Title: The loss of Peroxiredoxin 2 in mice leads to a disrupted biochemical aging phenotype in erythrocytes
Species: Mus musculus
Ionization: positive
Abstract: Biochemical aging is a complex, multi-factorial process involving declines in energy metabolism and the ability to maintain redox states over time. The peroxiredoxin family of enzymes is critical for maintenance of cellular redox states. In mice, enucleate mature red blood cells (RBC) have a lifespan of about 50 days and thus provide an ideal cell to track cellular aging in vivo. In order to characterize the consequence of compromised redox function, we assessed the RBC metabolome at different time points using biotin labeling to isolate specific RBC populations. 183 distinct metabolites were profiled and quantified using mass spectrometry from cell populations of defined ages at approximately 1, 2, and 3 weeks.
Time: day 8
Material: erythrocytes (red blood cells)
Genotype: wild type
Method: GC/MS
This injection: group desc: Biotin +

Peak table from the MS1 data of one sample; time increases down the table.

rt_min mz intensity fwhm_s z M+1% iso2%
4.48 115.0 7.5e4 1 - - -
4.48 61.0 6.5e4 1 - - -
4.48 99.3 6.3e4 1 - - -
4.48 87.0 6.1e4 2 - - -
4.48 60.1 6.0e4 3 - - -
4.48 226.1 9.6e4 2 - - -
4.48 209.1 9.6e4 3 - - -
4.48 117.1 8.6e4 2 - - -
4.48 88.1 8.2e4 2 - - -
4.48 81.0 6.3e4 2 - - -
4.49 133.2 1.0e5 3 - - -
4.51 58.2 7.6e4 2 - - -
4.51 187.7 8.1e4 2 - - -
4.52 100.3 6.1e4 3 - - -
4.53 267.1 6.0e4 2 - - -
4.55 71.8 1.0e5 5 - - -
4.58 133.2 9.6e4 2 - - -
4.59 192.2 1.7e5 4 - - -
4.59 120.1 1.4e5 2 - - -
4.60 69.4 6.5e4 2 - - -
4.60 100.1 8.6e4 2 - - -
4.61 280.8 1.1e5 2 - - -
4.61 130.3 6.7e4 1 - - -
4.61 75.9 6.5e4 3 - - -
4.61 145.4 1.3e5 1 - - -
4.61 189.2 6.0e4 2 - - -
4.62 217.2 2.6e5 1 1 16 -
4.62 66.0 1.4e5 1 - - -
4.62 146.2 1.3e5 3 - - -
4.62 66.7 6.5e4 1 - - -
4.62 131.1 9.7e4 1 - - -
4.63 187.8 8.1e4 4 - - -
4.65 133.1 1.2e5 3 - - -
4.66 163.1 1.5e5 1 - - -
4.66 190.2 8.3e4 2 - - -
4.66 132.8 7.8e4 6 - - -
4.66 278.2 6.0e4 1 1 30 -
4.69 208.0 1.0e5 2 - - -
4.69 190.7 6.6e4 2 - - -
4.70 203.1 2.1e5 1 - - -
4.70 142.2 2.1e5 1 - - -
4.70 101.1 1.9e5 1 - - -
4.70 116.1 1.4e5 1 - - -
4.70 54.2 8.2e4 1 - - -
4.70 115.2 7.9e4 1 - - -
4.70 204.2 7.0e4 1 - - -
4.71 203.4 1.9e5 1 - - -
4.71 103.1 1.1e5 2 - - -
4.71 141.4 9.8e4 1 - - -
4.71 61.1 7.3e4 2 - - -
4.71 69.7 1.9e5 1 - - -
4.71 208.2 1.4e5 1 - - -
4.73 118.9 1.2e5 1 - - -
4.73 52.8 8.1e4 1 - - -
4.74 64.0 1.3e5 2 - - -
4.74 144.1 1.3e5 1 - - -
4.74 267.1 1.0e5 5 - - -
4.74 125.0 1.0e5 1 - - -
4.74 180.2 9.5e4 1 - - -
4.74 53.1 2.6e5 1 - - -
4.74 269.1 2.6e5 2 - - -
4.74 145.1 2.5e5 1 - - -
4.74 135.1 2.4e5 1 - - -
4.74 169.1 2.3e5 1 - - -
4.74 60.1 2.2e5 2 - - -
4.74 66.0 2.1e5 2 - - -
4.74 96.0 2.1e5 2 - - -
4.74 98.5 2.0e5 1 - - -
4.74 62.1 1.9e5 1 - - -
4.74 90.0 1.8e5 1 - - -
4.74 61.1 1.7e5 2 - - -
4.74 185.2 1.5e5 1 - - -
4.74 193.1 1.4e5 2 - - -
4.74 194.2 1.4e5 1 - - -
4.74 132.1 1.4e5 1 - - -
4.74 111.1 1.3e5 1 - - -
4.74 106.0 1.3e5 2 - - -
4.74 101.0 1.3e5 1 - - -
4.74 67.1 1.2e5 1 - - -
4.74 210.2 1.2e5 1 - - -
4.74 134.1 1.1e5 1 - - -
4.74 241.2 1.1e5 2 1 23 -
4.74 89.2 1.0e5 2 - - -
4.74 80.1 1.0e5 1 - - -
4.74 150.2 9.1e4 1 - - -
4.74 253.5 8.4e4 1 - - -
4.74 160.1 8.1e4 2 - - -
4.74 110.0 8.1e4 1 - - -
4.74 91.2 7.9e4 2 - - -
4.74 65.1 7.7e4 2 - - -
4.74 108.0 7.2e4 2 - - -
4.74 181.2 6.6e4 1 - - -
4.74 142.0 6.5e4 1 - - -
4.74 105.2 6.2e4 1 - - -
4.75 51.0 2.3e5 2 - - -
4.75 82.2 2.1e5 2 - - -
4.75 254.4 1.3e5 1 - - -
4.75 52.1 1.3e5 1 - - -
4.75 133.1 1.2e5 3 - - -
4.75 90.9 1.0e5 2 - - -
4.75 173.1 7.2e4 1 - - -
4.75 97.9 6.5e4 1 - - -
4.76 206.5 1.7e5 2 - - -
4.76 148.1 2.2e5 3 - - -
4.76 103.1 1.3e5 1 - - -
4.76 102.1 7.0e4 4 - - -
4.76 94.1 6.2e4 2 - - -
4.76 191.1 1.3e5 3 - - -
4.76 146.2 1.2e5 2 - - -
4.76 145.6 8.8e4 1 - - -
4.77 115.1 1.5e5 3 - - -
4.77 341.1 7.5e4 3 - - -
4.77 163.1 1.1e5 1 - - -
4.78 355.1 5.9e4 5 - - -
4.78 96.0 2.6e5 2 - - -
4.78 68.1 1.8e5 1 - - -
4.80 280.5 6.7e4 2 - - -
4.80 119.7 6.1e4 1 - - -
4.81 209.2 1.0e5 2 - - -
4.82 188.2 1.0e5 3 - - -
4.82 146.6 2.0e5 1 - - -
4.83 206.1 1.0e5 1 - - -
4.85 86.1 2.5e5 1 - - -
4.85 72.3 1.7e5 2 - - -
4.85 192.2 1.5e5 1 - - -
4.86 208.1 1.4e5 4 - - -
4.86 66.0 1.3e5 2 - - -
4.86 189.1 6.0e4 2 - - -
4.86 70.0 2.2e5 2 - - -
4.86 61.1 2.1e5 1 - - -
4.86 89.1 2.0e5 1 - - -
4.86 91.1 1.7e5 1 1 9 -
4.86 79.1 1.2e5 1 - - -
4.86 80.2 9.5e4 1 - - -
4.86 107.0 8.2e4 1 - - -
4.86 100.1 8.1e4 3 - - -
4.86 97.5 6.1e4 1 - - -
4.87 70.2 1.8e5 2 - - -
4.87 57.1 1.7e5 2 - - -
4.87 78.1 7.4e4 3 - - -
4.87 51.1 7.1e4 2 - - -
4.87 53.4 6.7e4 2 - - -
4.87 120.2 6.6e4 2 - - -
4.87 97.0 6.0e4 1 - - -
4.88 120.0 1.0e5 1 - - -
4.89 203.2 1.7e5 1 - - -
4.89 116.1 9.1e4 1 - - -
4.90 56.1 2.4e5 2 - - -
4.90 101.1 1.6e5 1 - - -
4.90 71.2 1.2e5 2 - - -
4.90 103.0 6.9e4 1 - - -
4.90 355.2 6.6e4 1 - - -
4.90 126.2 6.0e4 1 1 12 -
4.90 87.1 6.0e4 2 - - -
4.90 195.2 1.7e5 2 1 17 -
4.90 115.3 6.9e4 2 - - -
4.90 51.1 6.5e4 1 - - -
4.91 206.6 1.4e5 2 - - -
4.91 84.1 9.1e4 3 - - -
4.93 281.1 1.9e5 4 - - -
4.93 101.2 1.7e5 1 - - -
4.93 176.1 1.4e5 1 - - -
4.93 145.9 1.4e5 2 - - -
4.93 58.1 1.4e5 1 - - -
4.93 204.2 1.2e5 1 - - -
4.93 86.2 1.1e5 2 - - -
4.93 116.8 6.8e4 2 - - -
4.93 59.1 1.7e5 2 - - -
4.93 66.0 1.1e5 1 - - -
4.93 131.1 9.0e4 2 - - -
4.93 80.9 7.4e4 1 - - -
4.93 146.4 1.1e5 4 - - -
4.94 133.1 1.0e5 4 - - -
4.94 115.2 7.4e4 1 - - -
4.95 99.9 7.2e4 2 - - -
4.95 206.1 6.0e4 2 - - -
4.95 209.2 8.5e4 9 - - -
4.96 68.5 7.3e4 2 - - -
4.98 96.1 9.3e4 3 - - -
4.99 206.6 1.6e5 2 - - -
4.99 116.1 6.9e4 2 - - -
5.00 205.8 7.9e4 2 - - -
5.00 55.1 7.7e4 4 - - -
5.01 66.1 1.2e5 2 - - -
5.02 117.0 7.0e4 1 - - -
5.02 74.1 2.5e5 1 - - -
5.02 174.1 2.0e5 1 1 17 18
5.02 131.2 1.2e5 2 - - -
5.02 86.2 1.1e5 1 - - -
5.02 144.2 1.0e5 2 - - -
5.02 61.1 6.8e4 1 - - -
5.03 71.8 1.9e5 2 - - -
5.03 59.1 1.2e5 3 - - -
5.03 221.3 7.2e4 3 - - -
5.03 203.2 6.4e4 1 - - -
5.03 129.2 6.2e4 2 - - -
5.03 56.1 7.8e4 2 - - -
5.03 191.1 1.1e5 3 - - -
5.04 355.0 1.9e5 1 - - -
5.04 268.1 1.1e5 1 - - -
5.04 356.2 8.7e4 1 - - -
5.04 357.2 7.7e4 1 - - -
5.06 190.8 6.4e4 3 - - -
5.06 282.1 6.3e4 5 - - -
5.08 170.0 6.5e4 5 - - -
5.08 206.0 9.3e4 3 - - -
5.09 186.3 6.6e4 1 - - -
5.09 51.1 6.2e4 2 - - -
5.09 100.1 1.4e5 2 - - -
5.10 120.1 8.9e4 2 - - -
5.10 157.2 7.4e4 2 - - -
5.11 58.1 1.4e5 1 - - -
5.11 76.1 1.3e5 4 - - -
5.11 188.3 1.0e5 2 - - -
5.11 206.5 7.7e4 2 - - -
5.11 85.1 7.4e4 2 - - -
5.12 133.1 9.1e4 2 - - -
5.12 71.4 1.5e5 1 - - -
5.12 70.1 7.1e4 2 - - -
5.12 66.1 6.0e4 3 - - -
5.13 148.2 1.4e5 3 - - -
5.13 355.2 1.3e5 1 - - -
5.13 267.1 1.2e5 1 - - -
5.13 52.2 7.4e4 1 - - -
5.13 193.2 7.3e4 2 - - -
5.15 68.5 7.5e4 4 - - -
5.15 145.8 6.8e4 2 - - -
5.16 119.7 6.4e4 1 - - -
5.17 146.3 1.1e5 2 - - -
5.17 132.7 6.5e4 2 - - -
5.17 209.2 7.8e4 1 - - -
5.18 120.0 7.8e4 2 - - -
5.18 193.1 7.9e4 2 - - -
5.20 96.1 6.0e4 2 - - -
5.21 115.1 7.8e4 1 - - -
5.22 205.5 7.0e4 1 - - -
5.23 242.2 1.2e5 1 - - -
5.23 192.2 2.1e5 2 - - -
5.23 100.1 1.1e5 2 - - -
5.23 133.0 8.1e4 3 - - -
5.25 191.2 1.1e5 4 - - -
5.26 145.8 7.4e4 2 - - -
5.26 193.3 1.0e5 1 - - -
5.28 66.0 1.1e5 1 - - -
5.29 146.4 1.3e5 1 - - -
5.29 179.1 7.6e4 1 - - -
5.29 133.2 6.3e4 3 - - -
5.29 130.9 8.2e4 2 - - -
5.30 131.1 7.3e4 3 - - -
5.30 68.3 6.7e4 5 - - -
5.30 196.2 9.6e4 1 1 16 -
5.30 70.0 9.1e4 2 - - -
5.30 56.2 7.5e4 2 - - -
5.30 82.2 7.3e4 1 - - -
5.31 84.1 9.8e4 2 - - -
5.31 100.2 6.9e4 1 - - -
5.32 282.2 1.0e5 1 - - -
5.32 216.2 9.6e4 1 - - -
5.32 115.0 7.3e4 1 - - -
5.32 63.2 7.0e4 2 - - -
5.32 116.2 6.2e4 2 - - -
5.33 76.0 1.5e5 2 - - -
5.33 79.1 1.2e5 1 - - -
5.33 59.1 1.1e5 1 - - -
5.33 57.1 8.8e4 2 - - -
5.33 133.1 1.4e5 2 - - -
5.33 51.1 1.3e5 2 - - -
5.33 104.0 1.1e5 1 - - -
5.33 117.1 1.1e5 1 - - -
5.33 71.6 1.0e5 2 - - -
5.33 119.1 1.0e5 1 - - -
5.33 56.0 1.0e5 1 - - -
5.33 120.1 9.5e4 2 - - -
5.33 55.1 9.4e4 2 - - -
5.33 188.0 9.2e4 2 - - -
5.33 89.1 8.6e4 2 - - -
5.33 52.2 8.3e4 1 - - -
5.33 103.0 6.8e4 2 - - -
5.33 206.5 1.5e5 2 - - -
5.33 63.0 7.2e4 2 - - -
5.34 192.2 1.1e5 3 - - -
5.38 188.2 2.6e5 1 1 15 -
5.38 144.2 2.0e5 1 1 16 -
5.38 70.1 6.6e4 1 - - -
5.38 202.2 6.1e4 1 - - -
5.39 206.3 7.3e4 2 - - -
5.40 240.4 6.8e4 1 - - -
5.40 241.1 1.8e5 1 - - -
5.42 116.2 1.2e5 2 - - -
5.42 146.1 1.1e5 3 - - -
5.43 208.1 2.0e5 2 - - -
5.43 168.0 1.9e5 2 - - -
5.43 146.4 1.8e5 2 - - -
5.43 100.0 1.8e5 1 - - -
5.43 59.1 1.6e5 2 - - -
5.43 159.2 1.6e5 1 - - -
5.43 247.5 1.5e5 2 - - -
5.43 130.6 1.5e5 2 - - -
5.43 102.0 1.1e5 1 - - -
5.43 206.1 1.1e5 2 - - -
5.43 144.2 1.1e5 1 - - -
5.43 130.0 1.0e5 1 - - -
5.43 245.3 1.0e5 1 - - -
5.43 246.4 7.6e4 1 - - -
5.43 103.1 7.0e4 1 - - -
5.43 145.5 6.6e4 2 - - -
5.43 148.1 2.2e5 1 - - -
5.43 205.1 2.2e5 1 - - -
5.43 191.1 2.1e5 2 - - -
5.43 252.0 2.0e5 1 - - -
5.43 219.9 1.8e5 1 - - -
5.43 232.1 1.7e5 1 - - -
5.43 209.1 1.5e5 2 - - -
5.43 189.0 1.3e5 1 - - -
5.43 133.1 1.3e5 2 - - -
5.43 193.2 1.1e5 3 - - -
5.43 171.2 1.1e5 1 - - -
5.43 149.1 1.0e5 2 - - -
5.43 131.1 9.8e4 3 - - -
5.43 152.2 8.4e4 1 - - -
5.43 155.3 7.9e4 1 - - -
5.43 57.2 7.6e4 2 - - -
5.43 117.0 7.1e4 2 - - -
5.43 170.1 6.9e4 5 - - -
5.43 204.3 6.2e4 1 - - -
5.44 190.1 6.8e4 2 - - -
5.45 99.2 1.5e5 2 - - -
5.45 98.3 7.0e4 3 - - -
5.46 84.1 2.0e5 2 - - -
5.47 70.1 1.9e5 2 - - -
5.47 86.2 8.9e4 2 - - -
5.47 55.2 6.0e4 3 - - -
5.47 128.2 6.1e4 1 - - -
5.49 149.1 9.6e4 1 - - -
5.49 56.3 7.2e4 1 - - -
5.49 190.7 6.7e4 2 - - -
5.50 281.2 1.7e5 2 1 28 30
5.50 71.9 9.3e4 1 - - -
5.50 65.6 7.1e4 1 - - -
5.53 66.2 8.3e4 4 - - -
5.54 114.1 6.0e4 2 - - -
5.55 84.1 1.4e5 1 - - -
5.56 392.2 1.5e5 1 1 33 20
5.57 119.5 6.1e4 2 - - -
5.57 71.5 1.4e5 1 - - -
5.57 151.2 1.4e5 1 1 18 17
5.57 133.3 1.3e5 1 - - -
5.57 252.1 1.3e5 2 - - -
5.57 188.1 1.3e5 2 - - -
5.57 206.2 1.3e5 2 - - -
5.57 167.6 1.0e5 1 - - -
5.57 174.1 7.7e4 1 - - -
5.57 336.2 2.4e5 1 1 36 20
5.57 132.8 2.2e5 1 1 14 -
5.57 209.1 2.2e5 2 - - -
5.57 148.1 2.0e5 1 - - -
5.57 168.2 1.6e5 2 - - -
5.57 189.2 1.3e5 2 - - -
5.57 59.0 1.2e5 1 - - -
5.57 149.2 1.1e5 1 - - -
5.57 193.1 1.0e5 2 - - -
5.57 219.3 9.9e4 1 - - -
5.57 190.2 8.9e4 2 - - -
5.57 218.8 8.4e4 2 - - -
5.57 103.1 8.3e4 1 - - -
5.57 170.1 7.4e4 2 - - -
5.57 210.0 7.3e4 1 - - -
5.57 118.7 7.0e4 1 - - -
5.57 253.1 6.2e4 1 - - -
5.57 120.0 6.2e4 6 - - -
5.58 189.0 1.6e5 2 - - -
5.58 76.1 1.3e5 1 - - -
5.58 146.0 1.2e5 2 - - -
5.58 131.1 8.5e4 1 - - -
5.60 96.0 8.1e4 1 - - -
5.63 119.9 8.4e4 2 - - -
5.63 192.6 6.7e4 1 - - -
5.63 78.1 6.3e4 2 - - -
5.64 174.2 2.2e5 2 1 21 -
5.64 221.2 1.5e5 1 - - -
5.64 242.3 1.1e5 1 - - -
5.64 131.2 8.1e4 2 - - -
5.64 55.1 7.3e4 1 - - -
5.64 119.1 6.0e4 3 - - -
5.65 100.1 2.0e5 1 - - -
5.65 146.0 1.9e5 3 - - -
5.65 133.0 1.5e5 1 - - -
5.65 191.0 1.3e5 2 - - -
5.65 193.2 1.2e5 1 - - -
5.65 177.1 9.4e4 1 - - -
5.65 243.1 9.2e4 1 - - -
5.65 176.1 7.5e4 1 - - -
5.65 262.1 7.4e4 2 - - -
5.65 168.2 7.2e4 1 - - -
5.65 70.1 7.2e4 1 - - -
5.65 117.1 6.2e4 2 - - -
5.65 134.1 6.1e4 1 - - -
5.65 71.4 1.8e5 1 - - -
5.65 152.1 1.4e5 1 - - -
5.65 59.1 9.8e4 1 - - -
